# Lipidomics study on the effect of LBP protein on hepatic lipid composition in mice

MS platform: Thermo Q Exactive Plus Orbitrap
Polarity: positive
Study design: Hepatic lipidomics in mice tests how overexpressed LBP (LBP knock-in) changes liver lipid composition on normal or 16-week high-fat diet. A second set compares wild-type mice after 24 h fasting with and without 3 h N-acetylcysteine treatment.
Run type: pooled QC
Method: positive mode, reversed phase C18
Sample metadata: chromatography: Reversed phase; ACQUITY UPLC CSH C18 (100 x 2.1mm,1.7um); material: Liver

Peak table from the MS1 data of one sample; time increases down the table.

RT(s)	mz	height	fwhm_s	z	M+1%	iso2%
64	262.2388	1.2e6	9	-	-	-
64	226.1812	8.4e5	10	-	-	-
64	437.2792	5.1e5	9	-	-	-
64	368.2210	5.0e5	11	-	-	-
64	333.1686	5.0e5	6	-	-	-
64	527.2793	4.6e5	6	1	41	-
64	441.1327	4.3e5	9	-	-	-
65	409.1638	5.1e6	7	1	23	-
65	509.2306	3.1e6	7	1	31	-
65	219.1753	6.6e5	11	-	-	-
65	518.2768	6.3e5	7	-	-	-
65	368.2325	5.0e5	8	-	-	-
65	282.1479	4.8e5	6	-	-	-
65	334.2963	4.4e5	12	-	-	-
65	230.2125	4.3e5	7	-	-	-
66	811.3126	7.0e6	9	1	45	20
66	446.2556	9.3e5	12	-	-	-
66	407.1845	4.9e5	10	-	-	-
66	250.1789	4.9e5	10	-	-	-
67	246.2438	4.6e6	10	1	17	-
67	267.1238	4.4e6	11	1	18	-
67	369.1712	2.0e6	10	1	26	-
67	266.1528	1.9e6	11	-	-	-
67	281.1031	1.5e6	10	-	-	-
67	350.2104	1.1e6	13	-	-	-
68	474.2872	5.3e6	10	1	31	7
68	488.3029	4.4e6	11	1	29	-
68	431.2195	2.6e6	10	-	-	-
68	228.1969	1.8e6	10	1	17	-
68	352.2262	1.4e6	17	-	-	-
68	326.2104	8.5e5	11	-	-	-
68	471.0866	5.4e5	9	-	-	-
68	242.2125	4.2e5	10	-	-	-
70	477.3821	1.0e7	9	1	30	-
70	839.3438	5.1e6	9	1	44	17
70	393.2875	4.6e6	11	1	27	-
70	463.3661	4.5e6	9	1	30	-
70	376.2609	3.8e6	11	1	21	-
70	414.2171	2.0e6	9	-	-	-
70	537.2618	9.9e5	9	-	-	-
70	421.3190	5.0e5	6	-	-	-
71	502.3185	6.6e6	10	1	33	6
71	516.3343	4.3e6	11	1	34	7
71	281.1395	2.6e6	10	-	-	-
71	295.1191	8.3e5	7	-	-	-
72	867.3753	2.4e6	10	1	62	23
72	459.2510	2.1e6	12	-	-	-
72	406.3545	1.4e6	11	1	28	-
72	896.7220	8.1e5	39	-	-	-
73	400.2841	3.6e6	9	1	19	-
73	437.1954	3.0e6	11	1	24	-
73	384.3100	2.7e6	11	1	12	-
73	397.2025	8.2e5	11	-	-	-
73	426.3230	8.1e5	9	-	-	-
73	688.4817	8.0e5	6	1	58	-
73	444.3106	6.9e5	10	-	-	-
73	301.5432	6.0e5	16	-	-	-
73	435.2161	5.3e5	11	-	-	-
73	893.7027	4.4e5	29	-	-	-
74	295.2280	1.8e6	530	-	-	-
74	760.5871	4.2e5	11	-	-	-
76	644.4557	6.6e5	7	-	-	-
76	280.2363	4.3e5	41	-	-	-
77	356.2576	2.1e6	12	1	23	-
77	354.2417	9.5e5	11	-	-	-
78	230.2488	1.2e7	11	1	15	-
78	290.2701	1.6e6	11	-	-	-
78	274.2522	1.1e6	10	-	-	-
79	334.2155	3.6e6	20	1	24	8
79	316.2861	1.2e6	10	-	-	-
79	332.1999	4.8e5	13	-	-	-
80	340.2835	2.4e6	15	1	22	-
80	286.3113	1.4e6	10	1	19	-
80	256.2647	1.2e6	15	-	-	-
80	293.2123	5.7e5	491	-	-	-
82	254.2488	7.6e5	12	1	22	-
83	272.2597	3.7e6	10	1	17	-
83	361.2750	1.5e6	12	1	22	-
83	621.3066	1.4e6	12	1	32	-
83	244.2646	1.3e6	15	1	18	-
83	218.1549	5.6e5	9	-	-	-
83	603.2964	4.5e5	10	-	-	-
83	638.3333	4.5e5	10	1	33	-
84	580.2826	6.4e5	9	1	34	-
84	294.2439	5.5e5	18	-	-	-
86	570.2850	7.5e5	17	1	38	-
87	336.2311	4.6e6	13	1	20	-
87	390.3592	1.0e6	10	1	23	-
87	304.2857	6.9e5	13	1	17	-
88	500.2793	8.1e5	12	1	30	-
90	546.2851	9.2e5	17	1	35	-
90	556.2823	5.3e5	11	1	37	-
91	280.2645	4.5e6	17	1	19	2
91	346.3328	4.3e6	10	1	21	-
91	518.3266	4.1e6	13	1	27	-
91	320.2571	2.8e6	14	1	20	-
91	343.3332	9.5e5	14	1	23	-
91	368.3150	5.8e5	9	1	25	-
91	620.4395	4.6e5	10	1	38	-
92	302.3065	1.1e7	10	1	19	2
